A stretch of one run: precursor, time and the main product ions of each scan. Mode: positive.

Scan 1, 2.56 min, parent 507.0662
73.0476:18.8%;
91.0581:100.0%;
99.0450:11.7%;
108.0038:16.3%;
167.0555:16.4%;
238.9366:12.5%;
275.8767:12.3%;
344.9758:18.8%;
370.3285:13.0%

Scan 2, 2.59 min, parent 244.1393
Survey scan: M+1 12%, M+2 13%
101.0090:7.3%;
119.0192:100.0%;
137.0296:63.8%;
142.0350:53.0%;
152.1340:2.8%;
160.0453:16.4%;
161.0427:3.6%;
161.0660:70.4%;
179.0516:3.4%;
179.0763:63.4%;
184.0822:3.7%

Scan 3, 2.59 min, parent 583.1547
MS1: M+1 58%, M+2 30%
73.0474:24.8%;
78.0118:11.6%;
86.9855:12.0%;
91.0580:100.0%;
238.9781:12.7%;
452.2524:13.5%

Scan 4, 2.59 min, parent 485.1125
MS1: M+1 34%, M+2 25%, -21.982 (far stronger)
76.0234:53.5%;
83.9708:50.7%;
91.9544:62.3%;
135.0812:100.0%;
181.8083:63.2%;
406.4413:74.4%;
453.1237:68.8%;
485.1083:69.2%

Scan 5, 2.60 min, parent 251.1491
135.0804:25.5%;
149.0235:26.9%;
149.0451:12.0%;
167.0554:100.0%;
209.1021:22.2%;
224.7849:7.9%

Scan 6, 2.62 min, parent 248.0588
50.3555:22.5%;
52.1464:20.1%;
55.3007:22.3%;
60.4105:19.9%;
67.6270:22.7%;
91.0900:23.7%;
93.2011:23.2%;
107.8257:26.5%;
194.1274:27.2%;
201.7392:29.4%;
225.0428:100.0%

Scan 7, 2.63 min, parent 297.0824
73.0475:12.4%;
91.0579:30.6%;
147.8360:6.3%;
182.9484:5.9%;
225.0430:14.2%;
227.0229:5.7%;
253.2665:6.0%;
256.2634:19.0%;
265.0219:6.4%;
266.9988:19.8%;
281.0506:29.0%;
283.0301:100.0%;
292.2205:5.7%

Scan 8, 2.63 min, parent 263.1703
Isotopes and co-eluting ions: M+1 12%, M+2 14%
51.9244:3.8%;
68.9659:4.4%;
101.0089:11.8%;
104.9929:5.0%;
119.0192:100.0%;
137.0296:68.5%;
161.0413:14.5%;
161.0658:99.4%;
179.0522:7.8%;
179.0764:81.1%;
243.7535:4.9%

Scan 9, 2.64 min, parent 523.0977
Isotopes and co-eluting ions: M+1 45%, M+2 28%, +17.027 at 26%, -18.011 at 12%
73.0478:24.6%;
78.0731:21.8%;
91.0580:100.0%;
167.0557:38.8%;
174.8246:23.8%;
359.0293:37.2%

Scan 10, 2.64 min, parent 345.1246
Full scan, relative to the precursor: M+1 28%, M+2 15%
58.7008:12.0%;
62.7520:12.2%;
105.6189:16.7%;
105.9558:16.0%;
150.0398:14.6%;
261.0306:100.0%

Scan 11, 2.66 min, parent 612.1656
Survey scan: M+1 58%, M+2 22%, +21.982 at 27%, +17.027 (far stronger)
91.0578:100.0%;
149.1646:62.0%;
235.9038:56.4%;
286.0124:58.3%;
341.7231:69.6%;
491.7644:60.7%;
609.5378:68.5%

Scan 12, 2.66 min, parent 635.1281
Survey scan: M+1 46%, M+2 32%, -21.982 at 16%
92.0251:100.0%;
160.1025:83.5%;
184.8282:82.7%;
288.9243:86.7%;
632.6423:87.3%

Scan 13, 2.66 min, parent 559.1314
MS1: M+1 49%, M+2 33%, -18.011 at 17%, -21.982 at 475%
76.0874:69.8%;
241.8081:89.3%;
275.6933:77.3%;
476.6833:100.0%

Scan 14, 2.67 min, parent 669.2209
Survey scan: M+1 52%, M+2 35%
59.0613:100.0%;
91.0579:60.1%;
167.0555:35.2%;
320.2660:20.3%;
330.2059:18.5%

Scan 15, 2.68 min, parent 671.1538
51.9966:29.4%;
59.0612:100.0%;
91.0579:39.7%;
102.0427:32.6%;
107.0650:30.5%;
109.0192:31.4%;
178.8893:35.1%;
230.1596:36.9%;
312.0081:39.0%;
361.8242:41.4%

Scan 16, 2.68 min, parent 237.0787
58.2301:27.9%;
61.7564:25.6%;
82.9906:25.4%;
134.9970:32.7%;
140.5212:31.1%;
234.4909:30.7%;
237.0794:100.0%

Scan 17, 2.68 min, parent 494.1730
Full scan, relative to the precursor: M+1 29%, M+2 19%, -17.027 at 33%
50.5093:58.1%;
54.8654:59.4%;
55.5092:62.0%;
86.3212:66.8%;
88.8433:71.2%;
94.7600:100.0%;
101.6198:68.7%;
108.9836:80.3%;
112.4398:78.3%;
126.4845:85.2%;
131.6305:77.0%;
133.4903:74.4%;
152.6499:80.7%;
265.9233:80.7%;
305.1167:74.4%

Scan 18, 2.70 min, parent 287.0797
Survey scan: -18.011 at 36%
52.7644:92.3%;
55.3144:70.9%;
61.4286:89.7%;
62.5878:71.9%;
72.1864:93.1%;
86.4540:79.8%;
90.6438:80.4%;
92.6216:95.4%;
107.6507:82.4%;
193.0192:90.8%;
233.9195:100.0%;
264.7017:95.7%

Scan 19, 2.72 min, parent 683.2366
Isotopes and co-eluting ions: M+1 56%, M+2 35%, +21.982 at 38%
59.0612:100.0%;
62.9394:14.8%;
421.8344:16.5%;
584.1093:18.2%;
615.7986:18.4%

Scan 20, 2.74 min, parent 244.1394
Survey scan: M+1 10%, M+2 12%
101.0092:9.8%;
119.0192:100.0%;
137.0295:67.9%;
142.0350:57.4%;
142.1765:2.9%;
160.0456:33.0%;
161.0659:85.6%;
179.0764:65.7%;
181.1176:2.8%;
232.8476:3.3%

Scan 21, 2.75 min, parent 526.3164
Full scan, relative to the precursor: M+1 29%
83.2183:62.5%;
92.5239:70.4%;
100.2916:78.3%;
114.2575:71.8%;
116.1595:71.8%;
157.7840:77.2%;
160.5757:75.4%;
167.3729:100.0%;
287.6615:88.7%;
461.6368:85.7%;
505.7087:73.7%

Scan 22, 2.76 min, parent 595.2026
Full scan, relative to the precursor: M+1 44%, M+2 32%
59.0613:100.0%;
59.4642:30.9%;
70.7081:30.4%;
75.1822:28.9%;
91.0579:52.2%;
113.5931:31.3%;
125.3733:30.5%

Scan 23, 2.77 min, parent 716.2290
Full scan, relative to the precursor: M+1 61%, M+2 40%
82.8672:89.2%;
91.0578:84.5%;
151.8335:74.2%;
158.9165:98.6%;
167.1915:100.0%;
507.2846:97.6%;
550.6337:98.6%

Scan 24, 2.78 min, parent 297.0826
91.0579:22.0%;
149.1809:6.3%;
225.0428:12.3%;
256.2633:10.0%;
266.9993:13.8%;
281.0521:19.9%;
283.0302:100.0%

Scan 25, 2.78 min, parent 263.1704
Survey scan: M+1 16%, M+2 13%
101.0089:8.6%;
104.9929:4.4%;
119.0192:100.0%;
137.0297:61.6%;
161.0411:13.8%;
161.0658:95.0%;
179.0515:14.4%;
179.0763:88.2%

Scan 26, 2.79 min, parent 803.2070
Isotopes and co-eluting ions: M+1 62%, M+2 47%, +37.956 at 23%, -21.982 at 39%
59.0611:100.0%;
67.8533:67.8%;
69.5598:74.9%;
189.4382:80.4%;
246.4093:91.3%;
289.5358:85.9%;
380.4759:78.4%

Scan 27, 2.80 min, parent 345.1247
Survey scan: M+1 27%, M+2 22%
63.0447:9.4%;
87.9012:9.5%;
243.0219:14.7%;
261.0304:100.0%

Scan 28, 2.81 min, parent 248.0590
50.7088:37.3%;
56.6997:46.2%;
71.8380:46.0%;
98.4419:56.9%;
99.3764:53.4%;
225.0440:100.0%

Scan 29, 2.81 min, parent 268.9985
56.0131:15.1%;
75.9610:16.7%;
104.9926:100.0%;
109.8958:14.6%

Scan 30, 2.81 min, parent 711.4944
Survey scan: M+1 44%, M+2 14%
59.0613:98.4%;
73.9586:69.3%;
77.0441:72.2%;
86.0085:82.9%;
95.1008:86.7%;
165.8850:84.8%;
305.3076:78.9%;
327.7981:83.8%;
338.1353:79.4%;
478.5407:77.4%;
484.7240:100.0%

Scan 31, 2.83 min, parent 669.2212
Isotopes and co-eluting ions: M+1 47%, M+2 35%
59.0613:100.0%;
70.0490:17.4%;
84.9143:20.6%;
133.9688:25.1%;
239.9861:25.2%

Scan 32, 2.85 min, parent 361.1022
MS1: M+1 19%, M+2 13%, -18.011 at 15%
65.0392:32.7%;
152.8214:32.6%;
177.8096:37.2%;
178.2054:31.6%;
234.1919:40.1%;
277.0081:100.0%;
357.8744:40.8%

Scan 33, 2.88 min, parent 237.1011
52.8385:88.9%;
65.2756:92.2%;
65.8561:79.5%;
66.0241:94.1%;
66.2481:87.1%;
75.5376:95.0%;
100.1999:90.5%;
194.9927:100.0%

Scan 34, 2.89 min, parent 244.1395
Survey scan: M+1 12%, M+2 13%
101.0088:9.2%;
119.0192:100.0%;
124.0252:3.8%;
137.0295:64.6%;
142.0349:60.0%;
160.0455:28.5%;
161.0417:3.3%;
161.0658:75.7%;
179.0527:2.7%;
179.0764:71.3%;
184.0817:4.0%;
190.8348:2.3%;
203.1125:3.1%

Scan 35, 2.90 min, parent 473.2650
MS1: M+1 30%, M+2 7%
59.0612:100.0%;
97.9538:49.6%;
178.0121:53.8%;
224.8066:57.2%;
291.3649:60.9%;
442.6579:66.0%

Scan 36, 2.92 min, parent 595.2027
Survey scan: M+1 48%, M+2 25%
59.0612:90.7%;
78.0162:29.1%;
91.0579:100.0%;
128.8431:29.6%;
167.0560:59.2%;
181.7962:29.4%;
210.1666:29.1%;
399.7839:33.1%;
520.8353:36.2%

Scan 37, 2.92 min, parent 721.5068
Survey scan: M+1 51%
54.6747:13.0%;
59.0612:100.0%;
59.4992:14.3%;
98.5925:18.8%;
152.4872:18.9%;
202.3918:18.4%;
210.5401:16.8%

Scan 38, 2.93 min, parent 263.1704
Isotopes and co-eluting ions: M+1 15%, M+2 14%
101.0090:9.0%;
101.9501:2.3%;
104.9929:3.8%;
109.0272:2.2%;
119.0191:91.0%;
137.0295:61.7%;
143.0558:3.0%;
161.0397:15.5%;
161.0658:100.0%;
179.0515:8.3%;
179.0763:75.3%;
203.1129:4.4%;
209.9301:2.5%;
221.1231:2.7%;
254.1640:2.1%

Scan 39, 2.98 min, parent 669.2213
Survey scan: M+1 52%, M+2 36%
59.0612:100.0%;
74.8856:25.1%;
550.6807:27.5%;
623.4541:33.0%

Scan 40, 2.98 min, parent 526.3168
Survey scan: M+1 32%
181.8641:73.5%;
209.1176:100.0%;
290.3455:75.1%;
509.0021:79.9%

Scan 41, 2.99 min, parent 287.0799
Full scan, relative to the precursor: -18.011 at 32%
91.9049:46.6%;
184.1607:43.5%;
227.0216:100.0%;
263.0266:73.0%

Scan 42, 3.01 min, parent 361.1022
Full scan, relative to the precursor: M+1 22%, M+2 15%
115.9152:17.6%;
258.9974:31.0%;
277.0077:100.0%;
337.6517:18.1%

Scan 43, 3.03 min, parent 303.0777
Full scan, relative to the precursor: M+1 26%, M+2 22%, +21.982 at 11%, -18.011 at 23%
66.7107:69.2%;
79.8815:67.5%;
92.1803:66.5%;
232.6114:83.0%;
261.0289:100.0%;
299.2523:86.4%

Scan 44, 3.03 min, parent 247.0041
104.9926:87.0%;
119.8437:28.8%;
121.9938:70.0%;
124.0867:93.1%;
140.0043:64.8%;
182.0513:52.6%;
190.2421:31.5%;
205.0030:40.6%;
205.9878:100.0%

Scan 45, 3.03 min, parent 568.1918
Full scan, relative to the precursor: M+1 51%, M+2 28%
50.8591:76.3%;
68.9603:79.7%;
103.6730:95.4%;
180.6535:100.0%;
312.0105:98.4%

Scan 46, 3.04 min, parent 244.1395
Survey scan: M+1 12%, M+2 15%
101.0091:6.5%;
119.0191:100.0%;
124.0247:3.0%;
137.0294:63.6%;
142.0349:56.7%;
143.0555:2.2%;
160.0453:28.8%;
161.0407:5.9%;
161.0658:81.8%;
179.0513:4.9%;
179.0763:74.7%;
184.0820:6.2%

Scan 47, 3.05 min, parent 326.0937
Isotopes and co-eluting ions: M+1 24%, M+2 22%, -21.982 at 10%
92.8631:12.5%;
107.0334:12.1%;
136.0685:13.9%;
261.0300:100.0%;
319.1602:14.8%

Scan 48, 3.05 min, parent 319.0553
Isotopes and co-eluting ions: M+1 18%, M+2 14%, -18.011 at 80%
54.2050:64.3%;
68.9718:78.6%;
79.8740:73.9%;
89.7076:79.1%;
111.1965:100.0%;
122.1830:83.5%;
190.2537:92.6%

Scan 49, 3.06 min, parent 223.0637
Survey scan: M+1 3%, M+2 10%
69.9574:9.5%;
102.0086:10.5%;
142.0894:9.5%;
167.0342:9.0%;
207.0326:10.7%;
223.0633:100.0%

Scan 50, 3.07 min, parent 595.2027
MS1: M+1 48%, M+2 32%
58.9046:74.2%;
59.0612:100.0%;
80.4004:72.8%

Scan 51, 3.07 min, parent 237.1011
51.3995:80.3%;
53.2106:79.6%;
54.7792:87.5%;
73.2288:80.7%;
93.3842:98.6%;
104.2189:91.0%;
108.0378:100.0%;
118.9393:92.5%;
139.6146:97.1%;
159.3463:92.7%

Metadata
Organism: Homo sapiens
Instrument: Thermo Scientific Q Exactive Orbitrap
Study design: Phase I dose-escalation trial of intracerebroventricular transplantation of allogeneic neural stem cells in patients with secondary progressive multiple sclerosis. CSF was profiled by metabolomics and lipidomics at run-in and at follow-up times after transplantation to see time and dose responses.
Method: lipidomics positive mode
Time: 1 month after transplantation
Clinical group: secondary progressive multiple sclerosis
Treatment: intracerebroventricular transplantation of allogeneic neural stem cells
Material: cerebrospinal fluid
Title: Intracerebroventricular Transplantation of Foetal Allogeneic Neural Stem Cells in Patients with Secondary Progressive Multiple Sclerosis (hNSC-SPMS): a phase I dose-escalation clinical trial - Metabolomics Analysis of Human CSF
